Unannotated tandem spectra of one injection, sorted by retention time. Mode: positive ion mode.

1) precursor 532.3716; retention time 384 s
104.0764 : 195
146.9567 : 51
473.2959 : 1000
474.2984 : 269
475.3018 : 42
532.3705 : 147

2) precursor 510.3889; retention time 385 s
86.0633 : 150
104.0765 : 1000
105.0800 : 57
124.9723 : 222
166.0397 : 44
184.0522 : 771
185.0547 : 63
510.3887 : 576

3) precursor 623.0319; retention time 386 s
287.9351 : 39
289.9288 : 43
291.9251 : 37
325.2032 : 242
331.9427 : 95
351.9497 : 63
373.9559 : 38
393.9638 : 178
413.9701 : 116
415.9658 : 117
455.9817 : 158
457.9776 : 44
475.9891 : 157
477.9850 : 302
478.9835 : 38
540.0037 : 798
541.0081 : 100
558.0147 : 281
623.0318 : 1000

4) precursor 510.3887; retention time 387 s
86.0634 : 118
104.0763 : 1000
105.0799 : 78
124.9722 : 255
166.0408 : 33
184.0522 : 947
185.0568 : 71
508.3708 : 36
510.3885 : 722

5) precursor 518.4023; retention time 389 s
104.0764 : 461
105.0790 : 33
132.0750 : 159
518.4020 : 1000

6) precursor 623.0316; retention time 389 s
289.9307 : 48
323.1867 : 76
325.2026 : 229
331.9435 : 91
351.9508 : 71
353.9447 : 44
393.9621 : 157
413.9695 : 98
415.9663 : 124
455.9829 : 133
457.9770 : 49
475.9901 : 190
477.9849 : 293
540.0041 : 839
541.0056 : 98
558.0151 : 296
559.0150 : 39
623.0315 : 1000

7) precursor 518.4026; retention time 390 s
104.0764 : 612
105.0796 : 27
132.0752 : 179
518.4018 : 1000

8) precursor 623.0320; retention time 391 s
289.9307 : 54
325.2014 : 53
331.9431 : 84
351.9504 : 70
393.9641 : 198
413.9713 : 90
415.9664 : 77
455.9829 : 127
457.9802 : 52
475.9890 : 159
477.9846 : 301
478.9847 : 38
540.0035 : 806
541.0071 : 81
558.0151 : 234
623.0318 : 1000

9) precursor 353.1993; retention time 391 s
93.0389 : 16
95.0548 : 23
109.0360 : 23
121.0763 : 18
159.0939 : 21
163.0878 : 15
179.0688 : 19
180.0768 : 21
188.0804 : 16
203.0848 : 21
223.1319 : 21
231.1231 : 18
241.0637 : 15
247.0730 : 26
285.1001 : 20
299.2076 : 16
310.3356 : 15
317.2261 : 21
351.2130 : 16
351.2464 : 23
353.1984 : 1000

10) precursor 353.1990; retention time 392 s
95.0528 : 57
98.9464 : 53
107.0572 : 24
109.0682 : 26
119.0602 : 33
121.0718 : 45
129.0426 : 25
135.0512 : 37
145.0742 : 26
149.0682 : 23
152.0865 : 27
160.0962 : 28
166.0697 : 34
187.0671 : 32
213.1461 : 28
225.0258 : 27
227.1629 : 24
231.1166 : 25
267.9731 : 24
281.1970 : 23
291.1476 : 55
297.1963 : 26
299.2115 : 60
309.1595 : 86
313.1515 : 27
315.2072 : 36
317.2257 : 73
353.1992 : 1000

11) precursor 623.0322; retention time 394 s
289.9302 : 39
325.2026 : 93
331.9446 : 63
351.9511 : 46
393.9640 : 152
413.9696 : 93
415.9655 : 98
455.9821 : 126
457.9803 : 51
475.9901 : 151
477.9848 : 300
540.0036 : 760
541.0063 : 82
558.0161 : 249
623.0317 : 1000

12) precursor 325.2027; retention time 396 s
81.0349 : 105
93.0363 : 142
95.0532 : 162
107.0513 : 85
109.0725 : 83
117.0397 : 78
119.0563 : 162
121.0730 : 83
131.0566 : 81
133.0751 : 170
135.0907 : 128
145.0753 : 138
147.0897 : 105
148.0522 : 98
149.1085 : 70
155.0618 : 94
157.0756 : 157
161.1116 : 185
170.0867 : 96
173.1079 : 130
174.1052 : 87
175.1283 : 92
199.1275 : 160
211.1254 : 74
227.1652 : 81
269.2143 : 115
284.2209 : 83
325.2025 : 1000

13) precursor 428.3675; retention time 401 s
84.9950 : 1000
85.9986 : 59
144.0764 : 143
267.2552 : 35
369.2909 : 160
370.2953 : 39
428.3669 : 850

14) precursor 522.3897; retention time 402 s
86.0632 : 136
104.0764 : 657
105.0796 : 54
124.9720 : 321
166.0397 : 62
181.0040 : 278
184.0522 : 863
185.0553 : 64
240.0830 : 316
241.0856 : 28
519.2555 : 30
522.3886 : 1000

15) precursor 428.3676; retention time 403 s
84.9952 : 806
85.9992 : 38
144.0768 : 154
267.2514 : 57
343.1801 : 36
369.2911 : 161
370.2945 : 25
428.3670 : 1000

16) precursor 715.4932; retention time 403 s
133.0741 : 32
147.0924 : 44
149.1078 : 213
184.0523 : 152
213.1425 : 30
227.1605 : 32
269.2132 : 45
309.2072 : 1000
310.2099 : 217
339.1814 : 32
367.2161 : 122
369.2314 : 872
370.2332 : 212
373.1873 : 31
399.2078 : 134
400.2107 : 34

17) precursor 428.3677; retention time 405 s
84.9951 : 902
85.0700 : 37
85.9995 : 44
144.0759 : 126
341.1615 : 31
367.2137 : 35
369.2292 : 35
369.2926 : 162
370.2901 : 40
428.3669 : 1000

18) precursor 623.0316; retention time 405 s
287.9335 : 35
289.9302 : 60
325.2032 : 46
331.9422 : 87
351.9502 : 66
373.9555 : 34
393.9623 : 150
395.9599 : 39
413.9705 : 114
415.9663 : 112
455.9830 : 153
457.9783 : 46
475.9887 : 139
477.9849 : 256
540.0040 : 766
541.0075 : 71
558.0145 : 262
623.0317 : 1000

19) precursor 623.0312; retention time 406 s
289.9294 : 50
325.2023 : 73
331.9416 : 78
351.9512 : 60
353.9456 : 50
373.9549 : 39
393.9635 : 158
413.9704 : 103
415.9668 : 93
455.9817 : 159
475.9883 : 173
477.9859 : 260
540.0039 : 742
541.0067 : 72
558.0138 : 265
559.0172 : 37
623.0318 : 1000

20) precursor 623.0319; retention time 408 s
269.9230 : 38
289.9299 : 43
311.9374 : 38
325.2029 : 127
331.9447 : 96
333.9419 : 43
351.9518 : 74
353.9460 : 37
393.9647 : 157
413.9713 : 100
415.9647 : 107
455.9828 : 180
457.9789 : 50
475.9899 : 177
477.9854 : 339
540.0040 : 800
541.0076 : 95
558.0157 : 268
623.0319 : 1000

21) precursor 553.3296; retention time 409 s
119.0577 : 268
121.0362 : 279
121.0735 : 347
131.0590 : 333
133.0740 : 295
143.0598 : 366
145.0756 : 282
157.0776 : 545
169.0786 : 460
171.0942 : 518
173.1099 : 290
181.0797 : 280
183.0944 : 292
193.0810 : 262
195.0969 : 362
196.1033 : 452
197.1113 : 469
207.0966 : 288
209.1125 : 509
211.1289 : 1000
221.1146 : 299
223.1285 : 424
225.1466 : 343
233.1125 : 323
235.1309 : 373
237.1477 : 350
319.1971 : 264
553.3290 : 689

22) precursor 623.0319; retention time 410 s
269.9215 : 43
287.9337 : 43
289.9295 : 61
331.9440 : 86
351.9518 : 72
393.9631 : 157
413.9697 : 119
415.9657 : 109
455.9826 : 152
457.9775 : 56
475.9897 : 200
477.9856 : 307
540.0037 : 826
541.0070 : 94
558.0170 : 275
623.0317 : 1000

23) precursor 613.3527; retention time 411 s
105.0390 : 377
121.0729 : 883
131.0578 : 334
133.0749 : 551
143.0596 : 550
145.0753 : 602
149.0710 : 1000
157.0771 : 481
159.0933 : 372
169.0786 : 576
171.0936 : 464
173.1105 : 581
181.0789 : 345
195.0969 : 491
197.1130 : 333
207.0979 : 330
209.1126 : 363
211.1284 : 958
221.1133 : 475
223.1306 : 578
235.1298 : 505
237.1463 : 628
247.1322 : 331
275.1639 : 359
319.1930 : 418
535.3173 : 333
553.3301 : 794
554.3312 : 335

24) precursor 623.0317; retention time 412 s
269.9223 : 47
287.9341 : 39
289.9291 : 54
331.9423 : 85
351.9509 : 69
373.9550 : 36
393.9643 : 183
413.9717 : 93
415.9669 : 86
455.9818 : 160
457.9800 : 57
475.9884 : 194
477.9853 : 310
540.0038 : 836
541.0074 : 106
558.0143 : 244
623.0319 : 1000

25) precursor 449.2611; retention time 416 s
104.0768 : 62
135.0903 : 18
136.9088 : 30
176.0963 : 59
177.0955 : 17
183.0106 : 18
184.0558 : 45
244.1642 : 51
251.1657 : 20
263.1134 : 17
301.2004 : 392
302.2034 : 78
303.2069 : 22
305.1127 : 16
324.2496 : 24
343.1846 : 20
359.1809 : 27
377.1956 : 19
406.1785 : 17
407.2186 : 21
433.3295 : 19
447.2356 : 36
449.2624 : 1000

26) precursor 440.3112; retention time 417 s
124.0088 : 23
125.0164 : 8
130.0032 : 7
149.0563 : 12
152.0436 : 94
153.0490 : 15
159.0942 : 7
163.0739 : 10
166.0610 : 15
176.0851 : 6
194.0943 : 16
222.1282 : 13
236.1453 : 19
264.1810 : 11
292.2101 : 6
306.2273 : 7
360.3150 : 66
361.3167 : 14
362.2951 : 14
376.3100 : 191
377.3119 : 46
425.2870 : 29
440.3110 : 1000

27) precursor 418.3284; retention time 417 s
108.0180 : 122
336.3153 : 465
337.3190 : 98
354.3271 : 1000
355.3307 : 242
356.3345 : 33

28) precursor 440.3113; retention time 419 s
91.0216 : 8
124.0076 : 26
125.0197 : 10
152.0435 : 125
159.0930 : 10
162.0649 : 12
163.0736 : 12
166.0617 : 22
176.0847 : 12
180.0783 : 11
194.0973 : 22
220.1146 : 8
222.1255 : 17
236.1440 : 13
246.1673 : 14
288.2143 : 9
292.2175 : 9
306.2268 : 16
360.3163 : 78
361.3206 : 14
362.2942 : 14
376.3106 : 163
377.3100 : 36
378.3130 : 9
421.2605 : 24
425.2845 : 20
426.2943 : 14
440.3114 : 1000

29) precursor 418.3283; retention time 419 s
90.0034 : 31
108.0178 : 132
336.3165 : 472
337.3190 : 107
354.3266 : 1000
355.3308 : 193
399.2758 : 35

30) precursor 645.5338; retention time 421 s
83.0512 : 41
97.0703 : 46
121.0725 : 47
256.2492 : 39
262.2390 : 140
264.2542 : 856
265.2569 : 193
280.2501 : 360
281.2553 : 61
325.2032 : 99
326.2098 : 47
327.2197 : 136
339.1837 : 103
340.1871 : 50
341.1986 : 112
342.2014 : 36
500.4803 : 167
501.4844 : 83
502.4941 : 972
503.4990 : 468
504.5008 : 75
518.4864 : 165
519.4985 : 53
520.5074 : 1000
521.5078 : 405
522.5118 : 81
627.5204 : 51
643.4305 : 65

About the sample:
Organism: Lobophytum sp.
MS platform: maXis
Run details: material: soft coral extract
Dataset: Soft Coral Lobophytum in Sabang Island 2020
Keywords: Soft Coral, Diterpene, Cembranoids
